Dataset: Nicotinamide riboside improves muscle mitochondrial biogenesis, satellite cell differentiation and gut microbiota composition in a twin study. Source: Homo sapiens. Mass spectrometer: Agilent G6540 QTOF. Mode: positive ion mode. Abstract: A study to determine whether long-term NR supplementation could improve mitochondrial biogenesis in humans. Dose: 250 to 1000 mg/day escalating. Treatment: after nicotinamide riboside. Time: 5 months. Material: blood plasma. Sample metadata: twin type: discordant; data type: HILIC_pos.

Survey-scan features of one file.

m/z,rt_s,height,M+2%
372.274,252,5.1e2,-
84.081,253,1.1e3,-
122.054,253,8.7e2,-
557.445,253,4.9e2,-
208.133,253,4.7e2,-
169.133,253,4.4e2,-
251.156,253,4.0e2,-
129.102,254,1.1e3,-
239.149,254,9.0e2,-
262.253,254,6.6e2,-
111.091,254,5.3e2,-
325.204,254,3.8e2,-
149.060,254,2.3e3,-
210.051,254,1.1e3,-
246.110,254,9.7e2,-
238.190,254,4.5e2,-
258.108,255,8.4e2,-
103.054,255,8.0e2,-
402.095,255,5.8e2,-
184.144,255,5.5e2,-
496.340,255,5.3e2,-
381.341,255,5.1e2,-
680.516,255,4.7e2,-
392.242,255,4.1e2,-
131.049,255,2.1e3,-
828.533,255,7.9e2,-
243.135,255,7.0e2,-
565.566,255,6.6e2,-
312.161,255,6.5e2,-
126.065,255,4.7e2,-
454.370,255,4.1e2,-
312.231,256,7.2e2,-
365.344,256,4.7e2,-
211.141,257,5.1e2,-
300.205,257,4.6e2,-
537.535,257,1.0e3,-
227.175,257,9.9e2,-
285.298,257,5.4e2,-
212.144,258,1.3e3,-
227.170,258,1.2e3,-
208.136,258,5.5e2,-
312.156,258,9.2e2,-
469.436,258,8.5e2,-
394.164,258,8.2e2,-
295.214,258,5.7e2,-
266.110,258,4.8e2,-
141.102,259,5.6e2,-
257.222,259,5.2e2,-
386.258,259,4.6e2,-
364.142,259,4.3e2,-
794.550,260,1.0e3,-
408.180,260,6.9e2,-
172.099,260,5.2e2,-
59.060,260,4.8e2,-
688.521,260,3.9e2,-
310.130,260,3.7e2,-
337.143,260,1.7e3,-
453.399,260,8.1e2,-
89.059,260,3.7e2,-
249.136,261,1.3e3,-
226.177,261,5.3e2,-
157.171,261,4.5e2,-
227.079,262,2.1e3,-
117.058,262,1.5e3,-
115.054,262,1.5e3,-
281.114,262,1.2e3,-
375.099,262,1.2e3,-
157.076,262,9.5e2,-
688.168,262,7.8e2,-
446.135,262,5.1e2,-
528.199,262,4.3e2,-
170.060,262,1.9e3,-
142.065,262,1.7e3,-
359.124,262,8.4e2,-
432.120,262,7.4e2,-
520.057,262,7.0e2,-
158.083,262,7.0e2,-
218.092,262,6.8e2,-
197.129,262,6.6e2,-
867.547,262,5.8e2,-
544.173,262,4.1e2,-
196.024,262,4.0e2,-
139.050,262,3.8e2,-
130.065,263,2.2e3,-
136.075,263,8.3e2,-
430.159,263,5.9e2,-
155.118,263,5.8e2,-
262.256,263,3.9e2,-
115.086,263,1.9e3,-
156.113,263,8.4e2,-
213.196,263,6.9e2,-
309.229,263,4.2e2,-
336.317,264,8.8e2,-
170.128,264,5.6e2,-
295.210,264,5.6e2,-
322.283,264,5.2e2,-
237.168,265,7.0e2,-
199.128,265,6.3e2,-
181.132,265,6.2e2,-
289.292,265,4.9e2,-
180.049,265,4.1e2,-
210.159,265,6.8e2,-
283.177,265,5.1e2,-
276.197,266,9.4e2,-
242.221,266,7.4e2,-
181.170,266,4.3e2,-
380.256,266,4.1e2,-
153.101,266,4.0e2,-
239.150,266,7.7e2,-
90.935,266,5.3e2,-
243.205,266,5.0e2,-
664.458,267,9.3e2,-
142.097,267,8.6e2,-
322.287,267,7.4e2,-
174.124,267,7.0e2,-
202.181,267,6.9e2,-
285.296,267,5.0e2,-
199.133,267,4.0e2,-
223.153,268,4.0e2,-
175.109,268,8.5e2,-
158.153,268,5.8e2,-
266.171,268,4.2e2,-
354.339,268,3.7e2,-
114.056,269,1.6e3,-
122.054,269,1.2e3,-
251.155,269,3.8e2,-
276.194,269,7.4e2,-
428.384,269,7.2e2,-
80.948,269,6.0e2,-
272.233,269,5.8e2,-
171.149,269,5.1e2,-
263.139,270,1.4e3,-
339.344,270,1.2e3,-
114.064,270,7.0e2,-
378.322,270,5.0e2,-
288.229,270,4.9e2,-
224.175,271,5.4e2,-
102.091,271,5.1e2,-
347.314,271,4.0e2,-
227.172,271,9.0e2,-
213.196,271,5.5e2,-
266.224,271,5.3e2,-
538.535,271,3.9e2,-
391.284,272,1.6e3,-
157.133,272,6.9e2,-
198.159,272,6.7e2,-
168.123,272,1.1e3,-
469.434,272,5.7e2,-
197.130,272,4.2e2,-
397.201,272,3.9e2,-
394.166,273,1.1e3,-
794.547,273,7.5e2,-
408.181,273,6.7e2,-
424.200,273,5.4e2,-
199.129,273,5.3e2,-
410.344,273,5.3e2,-
309.228,273,4.3e2,-
196.128,273,3.6e2,-
226.178,274,7.5e2,-
230.161,274,6.7e2,-
615.490,274,5.6e2,-
69.069,274,4.4e2,-
440.379,274,4.0e2,-
454.374,274,3.8e2,-
158.068,274,1.2e3,-
644.493,274,6.1e2,-
136.112,274,5.7e2,-
145.985,274,4.7e2,-
243.205,274,4.0e2,-
333.300,275,8.2e2,-
708.498,275,7.4e2,-
425.365,275,5.8e2,-
392.286,275,5.0e2,-
276.198,275,4.9e2,-
123.055,275,4.4e2,-
227.175,276,8.6e2,-
497.426,276,7.3e2,-
222.112,276,7.1e2,-
180.050,276,5.8e2,-
223.217,276,4.1e2,-
224.129,276,1.6e3,-
145.097,276,5.3e2,-
208.134,276,5.3e2,-
383.383,277,4.6e2,-
309.297,277,4.5e2,-
257.224,277,4.3e2,-
136.111,277,7.1e2,-
571.460,277,6.5e2,-
175.106,277,5.9e2,-
210.163,277,5.7e2,-
130.051,278,7.7e2,-
276.195,278,6.7e2,-
241.156,278,6.7e2,-
193.142,278,6.5e2,-
428.387,279,7.2e2,-
358.093,279,5.1e2,-
435.323,279,5.0e2,-
223.154,279,4.6e2,-
155.080,279,4.6e2,-
237.170,279,6.5e2,-
